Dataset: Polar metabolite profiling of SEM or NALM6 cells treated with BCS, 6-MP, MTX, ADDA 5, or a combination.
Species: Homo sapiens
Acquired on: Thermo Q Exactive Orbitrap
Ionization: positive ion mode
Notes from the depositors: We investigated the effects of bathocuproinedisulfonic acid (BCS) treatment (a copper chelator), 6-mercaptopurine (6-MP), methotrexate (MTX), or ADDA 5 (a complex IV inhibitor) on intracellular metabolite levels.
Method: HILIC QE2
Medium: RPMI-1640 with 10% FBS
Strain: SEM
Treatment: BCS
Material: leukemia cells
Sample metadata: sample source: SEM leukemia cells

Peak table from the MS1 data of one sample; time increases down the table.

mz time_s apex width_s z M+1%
260.076 415 5.3e5 19 - -
252.047 416 1.5e5 22 - -
397.144 419 1.3e6 13 1 16
278.086 419 7.1e5 18 - -
161.092 419 4.2e5 22 - -
144.982 419 3.7e5 33 - -
244.190 419 2.9e5 16 - -
136.062 419 2.9e5 41 - -
233.113 419 2.4e5 21 - -
132.065 419 2.3e5 13 - -
253.104 419 1.8e5 30 - -
194.045 419 1.5e5 43 - -
270.102 419 1.4e5 55 - -
249.108 421 5.1e5 27 - -
234.097 421 4.1e5 28 - -
230.113 421 3.6e5 15 - -
230.066 421 3.5e5 22 - -
244.092 421 3.0e5 25 - -
234.076 421 2.6e5 27 - -
232.042 421 2.3e5 22 - -
334.112 421 1.6e5 22 - -
366.074 421 1.6e5 77 - -
113.107 421 1.5e5 19 - -
381.150 421 1.3e5 10 - -
550.076 421 1.3e5 16 - -
165.051 422 1.4e6 21 - -
184.108 422 8.9e5 22 1 9
72.081 422 6.5e5 19 - -
244.079 422 5.6e5 12 - -
440.942 422 4.5e5 27 1 16
331.113 422 4.2e5 31 1 19
146.165 422 3.5e5 18 - -
132.095 422 3.3e5 10 - -
408.970 422 2.3e5 16 - -
367.134 422 2.3e5 10 - -
327.081 422 2.2e5 18 - -
413.140 422 2.1e5 12 - -
200.103 422 1.9e5 31 - -
804.942 422 1.9e5 22 - -
247.109 422 1.9e5 13 - -
224.039 422 1.8e5 13 - -
228.098 422 1.8e5 28 - -
167.048 422 1.7e5 21 - -
327.118 422 1.5e5 21 - -
353.097 422 1.4e5 15 - -
320.077 422 1.4e5 12 - -
196.108 422 1.3e5 19 - -
77.091 423 1.5e6 12 - -
120.070 423 3.3e5 19 - -
168.077 423 1.5e5 18 - -
150.027 423 1.3e5 120 - -
103.039 426 1.0e6 19 - -
116.065 426 5.0e5 15 - -
219.097 426 4.7e5 22 - -
85.028 426 4.1e5 19 - -
393.149 426 3.1e5 10 - -
120.061 428 3.6e5 19 - -
120.069 428 3.4e5 16 - -
181.028 429 2.0e5 25 - -
230.186 431 1.2e6 9 1 13
295.053 431 7.9e5 7 - -
350.059 431 2.7e5 7 - -
206.077 431 2.6e5 22 - -
267.097 431 2.5e5 9 - -
278.075 431 2.1e5 7 - -
257.185 431 2.0e5 7 - -
158.092 431 1.8e5 12 - -
163.133 431 1.6e5 55 - -
398.118 431 1.5e5 10 - -
245.076 432 1.6e6 9 1 10
273.071 432 1.5e6 15 1 10
358.124 432 1.4e6 9 1 14
271.092 432 1.1e6 9 1 15
100.112 432 1.0e6 24 - -
117.067 432 6.5e5 10 - -
241.154 432 6.0e5 9 - -
242.113 432 5.8e5 9 - -
205.118 432 5.8e5 9 - -
195.076 432 5.7e5 9 - -
160.133 432 5.4e5 16 - -
297.069 432 5.2e5 7 - -
286.103 432 3.9e5 7 - -
119.090 432 3.4e5 22 - -
205.191 432 2.7e5 9 - -
298.053 432 2.4e5 15 - -
297.107 432 2.1e5 15 - -
88.112 432 2.0e5 9 - -
180.113 432 1.8e5 24 - -
121.063 432 1.7e5 27 - -
88.021 432 1.7e5 77 - -
253.118 432 1.5e5 7 - -
248.112 432 1.5e5 13 - -
521.096 432 1.4e5 9 - -
282.083 434 1.2e6 13 - -
121.081 434 1.0e6 15 - -
289.102 434 9.8e5 15 - -
109.040 434 9.1e5 13 - -
452.075 434 8.7e5 13 - -
347.108 434 6.3e5 7 - -
328.077 434 4.0e5 15 - -
